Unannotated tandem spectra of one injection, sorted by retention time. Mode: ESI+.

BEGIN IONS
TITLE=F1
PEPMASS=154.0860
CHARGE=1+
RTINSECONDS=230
108.0816 100
154.0869 86
136.0763 16
126.0920 13
91.0551 6
109.0849 5
81.0709 3
95.0612 3
END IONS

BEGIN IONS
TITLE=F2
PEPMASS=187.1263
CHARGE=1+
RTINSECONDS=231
187.1269 100
88.0224 88
142.0868 73
128.0711 13
83.0865 12
169.0621 12
169.0786 9
127.0513 7
104.9930 5
61.0118 4
END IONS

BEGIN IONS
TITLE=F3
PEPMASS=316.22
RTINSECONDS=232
199.1812 100
227.1761 90
86.0973 72
203.1398 28
185.1292 24
316.2234 16
157.1341 15
298.1593 9
200.1851 8
228.1797 7
END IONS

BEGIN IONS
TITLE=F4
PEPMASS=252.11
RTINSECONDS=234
241.9882 100
223.9775 45
136.0622 41
252.1092 27
137.0463 7
216.0870 6
242.9913 5
117.0552 4
59.0502 3
222.0978 3
END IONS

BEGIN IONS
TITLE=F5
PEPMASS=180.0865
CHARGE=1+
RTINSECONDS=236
120.0662 100
180.0874 85
102.0557 38
60.0455 24
162.0766 19
88.0402 10
148.0607 9
151.0632 8
84.0454 6
103.0399 5
END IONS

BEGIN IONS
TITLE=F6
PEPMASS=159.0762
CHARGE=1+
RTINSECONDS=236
159.0770 100
123.0559 72
141.0663 49
93.0456 42
132.0661 40
114.0556 25
96.0453 13
87.0448 9
60.0455 8
95.0613 8
END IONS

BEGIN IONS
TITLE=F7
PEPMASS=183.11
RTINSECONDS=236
183.1135 100
102.0921 55
165.1393 4
END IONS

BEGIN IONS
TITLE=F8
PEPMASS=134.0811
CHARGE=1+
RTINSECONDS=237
74.0610 100
134.0817 15
56.0506 14
116.0713 5
88.0402 5
102.0558 4
75.0643 3
END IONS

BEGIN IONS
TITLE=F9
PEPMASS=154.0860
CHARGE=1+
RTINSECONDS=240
108.0815 100
154.0868 87
136.0762 16
126.0919 10
91.0551 6
109.0848 6
81.0708 4
END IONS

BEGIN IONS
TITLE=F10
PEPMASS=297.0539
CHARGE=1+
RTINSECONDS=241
194.0277 100
297.0551 59
240.0332 40
104.0536 13
195.0310 6
251.0496 6
103.0398 5
89.0606 3
250.1076 3
241.0362 3
END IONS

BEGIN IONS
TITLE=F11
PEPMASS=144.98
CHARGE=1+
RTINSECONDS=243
121.9668 100
62.9301 10
84.0453 10
103.9564 8
144.9826 5
98.0608 3
END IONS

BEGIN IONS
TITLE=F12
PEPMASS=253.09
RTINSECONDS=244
127.0508 100
136.0623 29
132.0660 4
98.9850 4
103.0398 4
218.0824 4
241.9881 4
133.0863 3
216.0875 3
242.9906 3
END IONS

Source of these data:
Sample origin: Avena barbata
Mass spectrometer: Q Exactive
Preparation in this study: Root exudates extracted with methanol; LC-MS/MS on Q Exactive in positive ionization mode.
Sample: material: root exudate; setting: hydroponic culture; method: positive mode, MS/MS, Q Exactive; extract: methanol; time: 9 weeks
Data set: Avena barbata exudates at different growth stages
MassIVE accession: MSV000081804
